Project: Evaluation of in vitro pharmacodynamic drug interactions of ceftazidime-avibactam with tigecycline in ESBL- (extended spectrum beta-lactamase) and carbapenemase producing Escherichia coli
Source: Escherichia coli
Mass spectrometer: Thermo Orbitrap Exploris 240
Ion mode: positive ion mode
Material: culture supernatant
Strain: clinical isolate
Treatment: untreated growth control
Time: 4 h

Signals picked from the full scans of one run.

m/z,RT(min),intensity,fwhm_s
192.1018,1.56,6.5e6,4
172.0425,1.56,6.1e6,3
213.1232,1.56,4.7e6,4
191.1541,1.56,4.5e6,5
243.1702,1.56,3.9e6,4
261.1231,1.56,3.3e6,4
165.1384,1.56,3.0e6,5
177.1384,1.56,2.9e6,3
323.1421,1.56,2.4e6,3
130.1588,1.56,2.2e6,3
273.1807,1.56,2.1e6,5
202.0861,1.56,2.0e6,3
358.2333,1.56,1.9e6,3
294.1809,1.56,1.7e6,4
311.1598,1.56,1.6e6,4
453.3066,1.56,1.3e6,5
370.2333,1.56,1.2e6,5
359.1600,1.56,1.0e6,5
288.2893,1.56,9.4e5,4
167.0813,1.56,8.2e5,4
372.2490,1.56,8.1e5,5
195.1225,1.56,7.7e5,5
319.1686,1.56,7.5e5,5
384.2490,1.56,7.0e5,4
295.1627,1.56,6.8e5,4
277.1543,1.56,6.6e5,4
326.1530,1.56,6.5e5,4
393.2018,1.56,6.2e5,3
392.2155,1.56,5.2e5,4
178.0683,1.58,4.6e6,4
163.1228,1.58,1.3e6,7
251.1752,1.58,6.3e5,4
243.1489,1.61,1.9e6,6
373.1966,1.61,1.4e6,6
171.1126,1.61,8.9e5,6
86.0599,1.61,7.2e5,5
246.2424,1.61,6.2e5,5
603.3589,1.63,2.8e6,5
381.1628,1.63,1.8e6,5
397.1367,1.63,1.4e6,4
106.0497,1.63,1.2e6,95
686.3956,1.63,6.5e5,5
280.1652,1.64,1.8e6,6
515.3432,1.64,1.5e6,4
341.1703,1.64,1.2e6,5
170.1173,1.64,8.7e5,6
259.1109,1.64,5.2e5,7
257.1493,1.66,4.9e6,5
271.1649,1.66,3.5e6,6
329.2067,1.66,2.9e6,5
243.1700,1.66,2.8e6,5
416.2387,1.66,2.2e6,5
501.3276,1.66,1.5e6,4
359.2172,1.66,1.3e6,4
279.1320,1.66,1.1e6,6
239.1388,1.66,1.1e6,10
297.1805,1.66,8.0e5,4
386.2070,1.66,7.2e5,6
140.0704,1.66,6.1e5,12
552.3384,1.67,6.0e6,3
315.1910,1.67,4.2e6,4
345.2016,1.67,2.9e6,4
402.2383,1.67,1.9e6,4
363.1911,1.67,1.6e6,4
414.2593,1.67,1.3e6,5
285.1805,1.67,1.0e6,7
420.2488,1.67,8.9e5,4
228.1227,1.67,8.5e5,4
214.1071,1.67,8.3e5,4
589.3795,1.67,7.6e5,4
298.1758,1.67,7.2e5,7
442.2543,1.67,7.1e5,4
430.2543,1.67,6.5e5,5
358.1757,1.67,5.9e5,6
291.1335,1.69,6.4e6,4
334.1757,1.69,6.4e6,3
197.1282,1.69,6.2e6,5
225.1231,1.69,5.9e6,4
355.1649,1.69,5.6e6,4
324.1914,1.69,5.3e6,4
386.2282,1.69,5.3e6,4
390.2020,1.69,4.9e6,3
485.2599,1.69,4.7e6,4
72.0806,1.69,4.6e6,6
247.1109,1.69,4.5e6,5
218.2112,1.69,4.5e6,3
261.0901,1.69,3.8e6,3
618.3124,1.69,3.8e6,3
669.3806,1.69,3.7e6,3
298.1181,1.69,3.7e6,3
343.1861,1.69,3.5e6,4
370.1968,1.69,3.5e6,5
344.2176,1.69,3.4e6,5
338.2069,1.69,2.9e6,4
598.3437,1.69,2.6e6,3
301.1753,1.69,2.5e6,4
158.1173,1.69,2.3e6,4
330.2020,1.69,2.3e6,4
452.2175,1.69,2.2e6,4
457.2651,1.69,2.2e6,6
172.0966,1.69,2.1e6,4
365.1699,1.69,2.0e6,3
288.1914,1.69,2.0e6,5
326.1706,1.69,2.0e6,5
208.0966,1.69,1.9e6,4
312.1914,1.69,1.9e6,4
347.1959,1.69,1.8e6,3
411.2598,1.69,1.8e6,5
404.2176,1.69,1.8e6,3
596.3643,1.69,1.8e6,3
329.1704,1.69,1.8e6,7
293.1488,1.69,1.8e6,7
602.2841,1.69,1.8e6,3
349.1754,1.69,1.7e6,3
332.1598,1.69,1.7e6,3
305.1487,1.69,1.7e6,5
570.3488,1.69,1.7e6,5
372.2125,1.69,1.7e6,5
402.2230,1.69,1.7e6,4
413.2390,1.69,1.6e6,3
343.1993,1.69,1.6e6,3
313.1754,1.69,1.6e6,4
351.1909,1.69,1.6e6,5
377.1701,1.69,1.6e6,4
346.1756,1.69,1.5e6,3
379.1860,1.69,1.5e6,3
371.2285,1.69,1.5e6,5
337.1753,1.69,1.3e6,5
556.3331,1.69,1.3e6,3
296.1966,1.69,1.3e6,4
167.0813,1.69,1.2e6,5
215.1176,1.69,1.1e6,5
323.1597,1.69,1.1e6,4
129.1020,1.69,1.1e6,6
468.2814,1.69,1.0e6,4
385.2440,1.69,1.0e6,4
400.2438,1.69,9.6e5,4
406.2334,1.69,9.5e5,3
380.1580,1.69,9.4e5,4
397.2440,1.69,9.1e5,6
284.1601,1.69,9.1e5,5
478.2540,1.69,8.4e5,3
418.1983,1.69,8.3e5,3
325.1754,1.69,8.1e5,3
333.1479,1.69,8.1e5,5
169.0969,1.69,7.9e5,8
303.1910,1.69,7.9e5,6
182.0809,1.69,7.6e5,10
354.2018,1.69,7.5e5,4
319.1644,1.69,7.3e5,6
501.2911,1.69,7.3e5,6
305.1702,1.69,7.2e5,3
464.2383,1.69,7.0e5,6
425.2755,1.69,6.5e5,6
365.2066,1.69,6.4e5,4
297.1441,1.69,6.4e5,5
378.2002,1.69,6.3e5,9
249.1230,1.69,6.1e5,6
471.2807,1.69,6.0e5,6
269.1493,1.69,5.8e5,3
393.2032,1.69,5.7e5,3
299.1597,1.69,5.4e5,6
270.1809,1.69,5.2e5,6
328.1864,1.70,4.3e6,6
620.3643,1.70,3.8e6,4
211.1075,1.70,3.7e6,4
229.1181,1.70,3.2e6,11
201.1231,1.70,2.6e6,5
183.1126,1.70,2.5e6,4
600.3954,1.70,2.4e6,5
685.4486,1.70,2.3e6,5
455.3223,1.70,2.2e6,3
669.4171,1.70,2.1e6,6
572.3647,1.70,2.0e6,7
782.5008,1.70,1.9e6,4
137.1071,1.70,1.7e6,7
699.4640,1.70,1.6e6,3
60.0442,1.70,1.5e6,19
364.1839,1.70,1.4e6,5
408.2126,1.70,1.3e6,5
215.1752,1.70,1.3e6,3
219.1490,1.70,1.2e6,6
618.3516,1.70,1.2e6,4
287.1598,1.70,1.2e6,5
187.1075,1.70,1.2e6,4
657.4169,1.70,1.1e6,4
311.1386,1.70,9.5e5,6
157.0969,1.70,9.4e5,4
592.3444,1.70,8.7e5,4
337.2230,1.70,8.0e5,14
228.4167,1.70,7.9e5,6
233.0952,1.70,7.0e5,6
254.1497,1.70,6.1e5,5
412.2227,1.72,6.6e6,4
181.0970,1.72,5.9e6,4
489.2736,1.72,3.8e6,4
443.3225,1.72,2.4e6,4
126.0547,1.72,2.1e6,4
552.3747,1.72,1.6e6,6
482.2966,1.72,1.2e6,4
452.2765,1.72,5.6e5,5
185.0919,1.73,6.1e6,4
276.1338,1.73,1.8e6,3
303.1546,1.73,8.2e5,5
169.1333,1.73,7.4e5,8
227.1024,1.75,5.2e6,7
406.1969,1.75,4.2e6,7
382.1394,1.75,3.5e6,6
209.0919,1.75,3.1e6,7
782.5368,1.75,2.0e6,19
245.1774,1.75,1.1e6,27
364.1288,1.75,9.7e5,5
650.3748,1.75,9.6e5,6
626.3173,1.75,8.2e5,4
469.2286,1.75,6.5e5,7
245.1922,1.76,1.3e6,13
195.1125,1.76,1.2e6,26
175.1075,1.76,6.6e5,10
226.1185,1.76,6.2e5,6
263.1498,1.76,5.8e5,7
768.5215,1.78,2.0e6,14
784.5530,1.78,2.0e6,18
881.6055,1.78,1.2e6,9
156.1129,1.78,8.3e5,5
129.0656,1.78,7.9e5,5
220.1177,1.78,7.8e5,5
351.1545,1.80,6.5e5,6
383.2286,1.80,5.3e5,11
224.1756,1.80,5.3e5,6
120.0806,1.81,1.1e6,8
483.2594,1.81,5.9e5,7
573.3484,1.81,5.1e5,14
150.0581,1.83,3.0e6,177
192.1017,1.83,1.3e6,8
71.0854,1.83,8.7e5,5
516.3387,1.83,7.4e5,11
360.1583,1.84,5.4e6,8
272.1602,1.84,2.6e6,14
90.0548,1.84,2.3e6,95
227.0813,1.84,1.9e6,6
179.1177,1.84,1.6e6,5
643.4377,1.84,1.3e6,15
167.1177,1.84,1.0e6,10
754.5055,1.84,7.0e5,14
631.4377,1.84,5.8e5,19
70.0650,1.86,3.3e6,69
218.1020,1.86,2.2e6,10
604.3364,1.86,2.2e6,8
122.0729,1.86,1.6e6,5
459.2596,1.86,1.3e6,29
489.2733,1.86,1.1e6,5
655.4376,1.86,9.8e5,18
236.1126,1.86,8.6e5,6
756.5216,1.86,8.1e5,15
125.1071,1.86,5.6e5,6
602.2843,1.87,1.3e6,8
560.4008,1.87,1.2e6,15
378.1477,1.87,8.1e5,4
352.1320,1.87,6.1e5,9
87.0996,1.87,5.6e5,21
541.4062,1.87,5.4e5,5
317.1339,1.89,2.3e6,19
463.2884,1.89,2.2e6,14
137.1071,1.89,2.1e6,6
101.1071,1.89,1.8e6,6
149.1071,1.89,1.5e6,8
479.2624,1.89,1.3e6,16
120.0805,1.89,1.2e6,6
400.2550,1.89,1.1e6,6
323.1385,1.90,1.9e6,6
195.0762,1.90,1.8e6,6
212.1027,1.90,1.3e6,5
251.1397,1.90,6.7e5,29
320.1236,1.92,6.4e6,7
122.0962,1.92,4.8e6,6
105.0697,1.92,4.3e6,6
473.2751,1.92,2.4e6,14
302.1131,1.92,1.7e6,7
487.3119,1.92,1.5e6,15
510.3278,1.92,1.5e6,59
564.3015,1.92,7.1e5,6
503.2162,1.92,6.3e5,14
496.3122,1.92,5.9e5,9
360.2125,1.93,1.6e6,60
582.3120,1.93,9.8e5,11
691.4490,1.93,9.0e5,10
590.3291,1.93,8.8e5,13
568.3331,1.93,7.6e5,8
562.2498,1.93,5.3e5,6
227.1024,1.95,4.3e6,8
378.2382,1.95,1.3e6,8
175.0864,1.96,8.0e5,5
471.2443,1.98,2.9e6,20
242.1578,1.98,2.3e6,10
473.2961,1.98,9.3e5,17
519.2441,1.98,7.0e5,17
201.1595,1.98,5.7e5,6
378.2132,1.98,5.1e5,32
245.1493,2.00,5.5e6,18
584.3643,2.00,4.7e6,8
340.1863,2.00,4.4e6,18
507.2419,2.00,1.2e6,9
315.2103,2.00,9.4e5,42
681.4168,2.00,7.9e5,10
231.1612,2.00,6.4e5,9
586.3803,2.01,2.3e6,12
660.4724,2.01,1.7e6,14
558.3489,2.01,6.2e5,12
346.2331,2.01,5.5e5,19
440.1811,2.03,1.5e6,9
339.1660,2.03,9.6e5,13
120.0805,2.04,1.8e6,7
399.2597,2.04,1.3e6,41
390.1767,2.04,5.8e5,7
365.2065,2.04,5.7e5,18
321.1111,2.04,5.4e5,7
171.1490,2.06,1.3e6,37
226.1184,2.06,9.4e5,6
298.1757,2.06,8.8e5,10
443.2494,2.06,8.6e5,20
97.0758,2.06,7.5e5,5
346.1428,2.06,7.3e5,15
659.4692,2.07,4.3e6,12
273.1265,2.07,1.4e6,8
216.1421,2.07,8.3e5,21
326.2434,2.07,7.7e5,10
344.1688,2.07,6.2e5,9
132.0653,2.09,1.5e6,123
371.2072,2.09,7.5e5,10
72.0794,2.09,7.1e5,45
588.4321,2.10,5.5e6,10
574.4170,2.10,4.5e6,9
671.4692,2.10,4.1e6,15
345.2512,2.10,3.9e6,6
366.2358,2.10,3.8e6,10
293.1129,2.10,3.1e6,6
382.2098,2.10,2.9e6,8
165.1020,2.10,1.5e6,9
719.4690,2.10,1.3e6,8
622.4163,2.10,1.0e6,12
314.1708,2.10,9.6e5,13
725.4560,2.10,9.4e5,6
86.0641,2.10,6.7e5,10
606.3862,2.10,5.9e5,11
709.4822,2.12,3.8e6,6
86.0947,2.12,3.0e6,12
247.1109,2.12,9.1e5,11
87.0996,2.12,7.1e5,9
76.3894,2.12,6.1e5,5
185.1646,2.14,3.5e6,11
212.1028,2.14,1.4e6,6
74.0599,2.14,7.9e5,106
305.1703,2.14,7.4e5,18
302.2070,2.14,6.6e5,28
170.0810,2.15,1.7e6,9
120.0806,2.15,1.6e6,6
707.4667,2.15,1.3e6,9
135.0915,2.15,1.0e6,13
233.1739,2.15,5.5e5,12
231.1622,2.17,1.3e6,10
195.1125,2.17,1.1e6,19
228.4168,2.17,8.8e5,17
102.0548,2.17,8.1e5,56
269.1857,2.17,6.1e5,12
70.0650,2.18,3.5e6,40
342.2244,2.18,2.2e6,9
470.2967,2.18,1.1e6,49
392.1812,2.20,3.4e6,13
183.1490,2.20,1.6e6,12
102.1024,2.20,1.5e6,5
215.1024,2.20,1.1e6,12
123.0915,2.20,9.3e5,13
705.4510,2.20,8.4e5,7
461.2422,2.20,7.8e5,21
70.0638,2.21,3.7e6,11
343.2356,2.21,2.8e6,9
211.1439,2.21,2.7e6,26
364.2203,2.21,1.3e6,14
380.1942,2.21,1.1e6,13
369.2129,2.21,8.7e5,15
279.1592,2.21,7.6e5,5
85.5602,2.21,7.0e5,7
463.2182,2.21,6.9e5,9
347.1597,2.21,5.8e5,9
669.4532,2.23,3.2e6,12
657.4534,2.23,2.8e6,16
408.2488,2.23,2.2e6,9
277.1216,2.23,1.5e6,11
592.3808,2.23,1.5e6,10
570.3851,2.23,1.5e6,10
219.1337,2.23,9.5e5,30
374.2281,2.23,9.4e5,59
337.1948,2.23,6.7e5,29
303.1697,2.23,5.7e5,8
511.3313,2.23,5.4e5,31
289.1542,2.24,5.0e6,8
342.2273,2.24,1.3e6,14
253.1566,2.24,1.1e6,21
647.3751,2.24,6.0e5,6
188.1279,2.24,5.5e5,8
